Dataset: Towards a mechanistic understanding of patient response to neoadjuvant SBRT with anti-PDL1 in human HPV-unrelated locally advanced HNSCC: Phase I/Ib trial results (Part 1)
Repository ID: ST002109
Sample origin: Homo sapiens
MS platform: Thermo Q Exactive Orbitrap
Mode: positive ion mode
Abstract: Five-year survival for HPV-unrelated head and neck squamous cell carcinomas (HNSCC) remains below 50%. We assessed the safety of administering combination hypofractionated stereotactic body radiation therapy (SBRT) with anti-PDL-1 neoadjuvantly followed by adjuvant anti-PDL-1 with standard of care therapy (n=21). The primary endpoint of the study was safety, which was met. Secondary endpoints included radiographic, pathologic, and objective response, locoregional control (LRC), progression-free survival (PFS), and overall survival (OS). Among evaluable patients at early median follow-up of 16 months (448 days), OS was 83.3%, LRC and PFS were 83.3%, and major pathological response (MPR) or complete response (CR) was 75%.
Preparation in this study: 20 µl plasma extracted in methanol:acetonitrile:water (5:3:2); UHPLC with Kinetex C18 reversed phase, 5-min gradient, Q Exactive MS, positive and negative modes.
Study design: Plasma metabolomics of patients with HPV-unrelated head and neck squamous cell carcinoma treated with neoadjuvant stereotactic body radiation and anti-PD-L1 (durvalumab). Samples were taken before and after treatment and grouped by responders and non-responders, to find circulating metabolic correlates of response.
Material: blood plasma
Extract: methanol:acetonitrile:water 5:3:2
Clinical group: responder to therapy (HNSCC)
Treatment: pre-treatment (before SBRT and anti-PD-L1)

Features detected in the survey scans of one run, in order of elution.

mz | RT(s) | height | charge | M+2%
287.633 | 230 | 1.1e5 | - | -
203.066 | 230 | 1.0e5 | - | -
131.021 | 230 | 8.3e4 | - | -
288.633 | 230 | 7.5e4 | - | -
140.986 | 230 | 6.6e4 | - | -
110.519 | 230 | 6.4e4 | - | -
227.485 | 230 | 5.8e4 | - | -
528.308 | 230 | 5.6e4 | - | -
502.292 | 230 | 5.5e4 | - | -
196.017 | 231 | 2.6e5 | - | -
343.286 | 231 | 1.5e5 | - | -
132.035 | 231 | 1.4e5 | - | -
224.992 | 231 | 1.2e5 | - | -
380.256 | 231 | 1.2e5 | - | -
329.270 | 231 | 1.1e5 | - | -
150.988 | 231 | 9.5e4 | - | -
133.530 | 231 | 7.6e4 | - | -
124.041 | 231 | 7.0e4 | - | -
211.513 | 231 | 6.9e4 | - | -
209.013 | 231 | 6.3e4 | - | -
193.006 | 231 | 6.2e4 | - | -
185.056 | 231 | 7.2e4 | - | -
116.524 | 231 | 2.7e5 | - | -
342.278 | 231 | 1.8e5 | - | -
138.995 | 231 | 1.0e5 | - | -
91.006 | 231 | 9.7e4 | - | -
288.641 | 231 | 8.9e4 | - | -
85.068 | 231 | 8.7e4 | - | -
166.004 | 231 | 8.4e4 | - | -
363.996 | 231 | 8.1e4 | - | -
131.024 | 231 | 8.1e4 | - | -
224.011 | 231 | 7.7e4 | - | -
494.324 | 231 | 7.6e4 | - | -
193.504 | 231 | 6.3e4 | - | -
166.983 | 231 | 6.0e4 | - | -
142.967 | 231 | 5.5e4 | - | -
107.026 | 231 | 5.3e4 | - | -
150.996 | 232 | 2.2e5 | - | -
172.956 | 232 | 2.1e5 | - | -
213.983 | 232 | 2.0e5 | - | -
111.522 | 232 | 1.9e5 | - | -
158.986 | 232 | 1.7e5 | - | -
196.993 | 232 | 1.4e5 | - | -
546.355 | 232 | 1.2e5 | - | -
157.988 | 232 | 1.2e5 | - | -
137.037 | 232 | 1.1e5 | - | -
183.010 | 232 | 1.0e5 | - | -
215.984 | 232 | 1.0e5 | - | -
174.957 | 232 | 8.9e4 | - | -
518.322 | 232 | 8.9e4 | - | -
192.062 | 232 | 8.5e4 | - | -
508.376 | 232 | 8.4e4 | - | -
199.015 | 232 | 8.0e4 | - | -
226.012 | 232 | 7.7e4 | - | -
112.520 | 232 | 7.3e4 | - | -
193.999 | 232 | 6.9e4 | - | -
155.993 | 232 | 6.8e4 | - | -
174.953 | 232 | 6.4e4 | - | -
198.017 | 232 | 6.9e4 | - | -
389.973 | 232 | 5.9e4 | - | -
476.953 | 232 | 4.1e4 | - | -
125.530 | 232 | 1.6e5 | - | -
91.505 | 232 | 7.4e4 | - | -
99.513 | 232 | 5.1e4 | - | -
378.041 | 233 | 2.9e5 | 1 | -
184.985 | 233 | 2.2e5 | - | -
90.508 | 233 | 2.1e5 | - | -
168.999 | 233 | 2.1e5 | - | -
370.355 | 233 | 2.0e5 | - | -
80.050 | 233 | 2.0e5 | - | -
154.967 | 233 | 1.3e5 | - | -
185.983 | 233 | 1.2e5 | - | -
152.995 | 233 | 9.5e4 | - | -
371.326 | 233 | 7.9e4 | - | -
175.511 | 233 | 7.9e4 | - | -
302.176 | 233 | 6.7e4 | - | -
217.979 | 233 | 6.5e4 | - | -
156.984 | 233 | 6.3e4 | - | -
88.113 | 233 | 5.9e4 | - | -
156.077 | 233 | 5.8e4 | - | -
100.012 | 233 | 5.7e4 | - | -
658.224 | 233 | 4.8e4 | - | -
186.981 | 233 | 1.0e5 | - | -
239.118 | 233 | 6.4e4 | - | -
82.066 | 233 | 1.4e5 | - | -
98.985 | 234 | 1.6e5 | - | -
199.988 | 234 | 8.9e4 | - | -
339.038 | 234 | 6.6e4 | - | -
172.523 | 234 | 6.3e4 | - | -
197.992 | 234 | 4.2e4 | - | -
82.639 | 234 | 6.0e4 | - | -
166.064 | 234 | 5.7e4 | - | -
179.991 | 234 | 5.5e4 | - | -
114.074 | 234 | 4.9e4 | - | -
207.501 | 234 | 4.8e4 | - | -
94.066 | 234 | 4.2e4 | - | -
103.032 | 234 | 4.0e4 | - | -
86.097 | 234 | 2.8e5 | - | -
69.046 | 234 | 2.5e5 | - | -
181.528 | 234 | 2.3e5 | - | -
